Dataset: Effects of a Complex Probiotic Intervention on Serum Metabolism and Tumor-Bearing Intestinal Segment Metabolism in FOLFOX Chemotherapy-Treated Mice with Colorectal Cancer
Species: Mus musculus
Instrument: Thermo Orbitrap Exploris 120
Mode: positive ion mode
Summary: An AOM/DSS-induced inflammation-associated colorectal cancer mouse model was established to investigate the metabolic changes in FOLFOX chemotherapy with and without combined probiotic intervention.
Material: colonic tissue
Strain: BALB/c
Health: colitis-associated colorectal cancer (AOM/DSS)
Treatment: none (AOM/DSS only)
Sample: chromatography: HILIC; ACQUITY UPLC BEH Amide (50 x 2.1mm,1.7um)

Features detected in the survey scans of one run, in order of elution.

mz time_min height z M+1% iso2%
602.922 3.33 8.9e5 - - -
542.927 3.33 8.5e5 - - -
448.978 3.33 7.3e5 - - -
668.895 3.33 6.8e5 - - -
564.909 3.33 6.5e5 - - -
172.030 3.33 6.5e5 - - -
520.945 3.33 6.5e5 - - -
270.978 3.33 6.4e5 - - -
393.034 3.33 6.3e5 - - -
626.909 3.33 6.1e5 - - -
390.937 3.33 4.2e5 - - -
90.976 3.33 4.1e5 - - -
708.914 3.33 3.8e5 - - -
172.979 3.33 3.5e5 - - -
528.014 3.34 3.6e6 - - -
404.001 3.34 3.0e6 - - -
155.056 3.34 2.8e6 - - -
610.017 3.34 2.7e6 - - -
551.975 3.34 2.5e6 - - -
435.056 3.34 2.4e6 - - -
369.085 3.34 2.0e6 - - -
177.038 3.34 2.0e6 - - -
692.020 3.34 1.7e6 - - -
517.059 3.34 1.7e6 - - -
469.972 3.34 1.7e6 - - -
529.993 3.34 1.4e6 - - -
289.099 3.34 1.1e6 - - -
447.990 3.34 1.0e6 - - -
295.099 3.34 9.1e5 - - -
611.996 3.34 8.1e5 - - -
137.045 3.34 7.3e5 - - -
486.004 3.34 7.3e5 - - -
509.964 3.34 6.8e5 - - -
198.022 3.34 5.7e5 - - -
531.972 3.34 5.7e5 - - -
695.978 3.34 5.4e5 - - -
581.040 3.34 4.9e5 - - -
613.975 3.34 4.9e5 - - -
519.039 3.34 4.3e5 - - -
211.105 3.34 4.3e5 - - -
553.955 3.34 4.1e5 - - -
697.958 3.34 3.7e5 - - -
152.022 3.34 3.5e5 - - -
615.955 3.34 3.5e5 - - -
593.971 3.34 3.1e5 - - -
133.074 3.35 3.4e6 - - -
387.969 3.35 2.6e6 - - -
328.035 3.35 2.5e6 - - -
317.080 3.35 1.8e6 - - -
246.032 3.35 1.7e6 - - -
449.969 3.35 9.9e5 - - -
410.038 3.35 8.6e5 - - -
365.987 3.35 7.9e5 - - -
264.143 3.35 7.8e5 - - -
339.062 3.35 7.4e5 - - -
268.014 3.35 6.9e5 - - -
575.936 3.35 5.4e5 - - -
492.042 3.35 5.2e5 - - -
555.934 3.35 3.9e5 - - -
120.065 3.36 2.2e6 - - -
438.916 3.36 2.1e6 - - -
104.995 3.36 1.6e6 - - -
116.082 3.36 1.0e6 - - -
460.924 3.36 7.3e5 - - -
269.993 3.36 7.2e5 - - -
482.906 3.36 5.7e5 - - -
427.963 3.36 5.5e5 - - -
471.951 3.36 5.2e5 - - -
595.952 3.36 4.0e5 - - -
251.952 3.36 3.9e5 - - -
701.915 3.36 3.5e5 - - -
356.913 3.37 3.7e6 - - -
309.986 3.37 1.0e6 - - -
351.996 3.37 8.6e5 - - -
493.933 3.37 7.4e5 - - -
329.007 3.37 6.4e5 - - -
511.970 3.37 6.1e5 - - -
296.918 3.37 5.0e5 - - -
544.906 3.37 4.7e5 - - -
208.938 3.37 4.6e5 - - -
522.925 3.37 4.3e5 - - -
785.898 3.37 4.2e5 - - -
573.970 3.37 4.2e5 - - -
391.989 3.37 4.0e5 - - -
617.934 3.37 3.9e5 - - -
544.881 3.37 3.4e5 - - -
588.871 3.37 3.3e5 - - -
341.886 3.37 3.3e5 - - -
610.854 3.37 3.0e5 - - -
422.885 3.38 2.6e6 - - -
402.882 3.38 2.2e6 - - -
281.207 3.38 1.8e6 - - -
318.900 3.38 1.8e6 - - -
400.903 3.38 1.7e6 - - -
263.196 3.38 1.0e6 - - -
462.878 3.38 9.2e5 - - -
464.882 3.38 9.1e5 - - -
462.902 3.38 8.7e5 - - -
484.886 3.38 7.5e5 - - -
630.868 3.38 6.0e5 - - -
530.829 3.38 5.9e5 - - -
486.840 3.38 5.8e5 - - -
528.849 3.38 5.8e5 - - -
652.849 3.38 5.7e5 - - -
524.904 3.38 5.6e5 - - -
679.934 3.38 5.0e5 - - -
568.868 3.38 4.9e5 - - -
798.831 3.38 4.9e5 - - -
247.004 3.38 4.8e5 - - -
380.900 3.38 4.7e5 - - -
698.794 3.38 4.5e5 - - -
566.888 3.38 4.4e5 - - -
266.923 3.38 4.2e5 - - -
674.832 3.38 4.1e5 - - -
614.811 3.38 4.1e5 - - -
628.889 3.38 4.0e5 - - -
590.850 3.38 3.9e5 - - -
332.895 3.38 3.7e5 - - -
1052.759 3.38 3.7e5 - - -
568.842 3.38 3.2e5 - - -
353.228 3.39 2.7e6 - - -
380.874 3.39 2.5e6 - - -
266.097 3.39 1.9e6 - - -
424.864 3.39 1.7e6 - - -
446.846 3.39 1.6e6 - - -
486.865 3.39 1.6e6 - - -
570.847 3.39 1.3e6 1 16 -
632.848 3.39 1.1e6 - - -
654.829 3.39 1.1e6 - - -
592.829 3.39 1.1e6 - - -
508.846 3.39 9.5e5 - - -
125.021 3.39 7.7e5 - - -
676.812 3.39 6.8e5 - - -
546.886 3.39 6.2e5 - - -
822.792 3.39 5.7e5 - - -
262.982 3.39 4.9e5 - - -
252.928 3.39 4.6e5 - - -
736.832 3.39 3.6e5 - - -
344.984 3.39 3.3e5 - - -
548.865 3.40 1.0e6 - - -
526.883 3.40 1.0e6 - - -
375.958 3.40 7.1e5 - - -
552.810 3.40 6.9e5 - - -
716.830 3.40 6.9e5 1 35 -
800.811 3.40 6.6e5 - - -
884.793 3.40 5.6e5 - - -
694.847 3.40 5.4e5 - - -
738.811 3.40 5.4e5 - - -
356.856 3.40 5.3e5 - - -
506.867 3.40 4.0e5 - - -
481.922 3.40 3.9e5 - - -
358.893 3.40 3.7e5 - - -
610.865 3.40 3.6e5 - - -
758.815 3.40 3.4e5 - - -
583.942 3.40 3.1e5 - - -
203.139 3.41 1.5e6 - - -
290.884 3.41 1.0e6 - - -
319.895 3.41 7.9e5 - - -
250.892 3.41 7.3e5 - - -
968.776 3.41 4.1e5 - - -
419.138 3.41 3.5e5 - - -
778.829 3.41 3.1e5 - - -
132.070 3.43 6.6e5 - - -
203.102 3.43 4.0e5 - - -
359.888 3.43 3.8e5 - - -
260.197 3.44 4.9e5 - - -
144.102 3.45 3.7e6 1 6 -
246.156 3.45 2.0e6 1 8 -
274.187 3.45 1.9e6 1 12 -
204.123 3.45 1.7e6 1 10 -
371.924 3.45 1.2e6 - - -
210.133 3.45 9.2e5 - - -
160.133 3.45 9.0e5 - - -
413.935 3.45 8.4e5 - - -
270.142 3.45 5.7e5 - - -
227.139 3.45 5.6e5 - - -
453.927 3.45 5.0e5 - - -
389.974 3.45 4.4e5 - - -
186.149 3.45 4.0e5 - - -
432.220 3.45 4.0e5 - - -
477.890 3.45 3.1e5 - - -
188.176 3.46 3.2e6 - - -
288.203 3.46 3.2e6 1 11 -
118.061 3.46 2.4e6 - - -
331.932 3.46 2.3e6 - - -
129.066 3.46 1.8e6 - - -
265.960 3.46 1.6e6 - - -
227.114 3.46 1.4e6 - - -
133.074 3.46 1.3e6 - - -
307.970 3.46 1.3e6 - - -
116.082 3.46 1.1e6 - - -
182.092 3.46 1.1e6 - - -
347.963 3.46 1.1e6 - - -
437.896 3.46 7.3e5 - - -
276.166 3.46 6.4e5 - - -
202.006 3.46 5.8e5 - - -
261.144 3.46 5.2e5 - - -
303.202 3.46 4.8e5 - - -
415.914 3.46 4.1e5 - - -
241.999 3.46 4.1e5 - - -
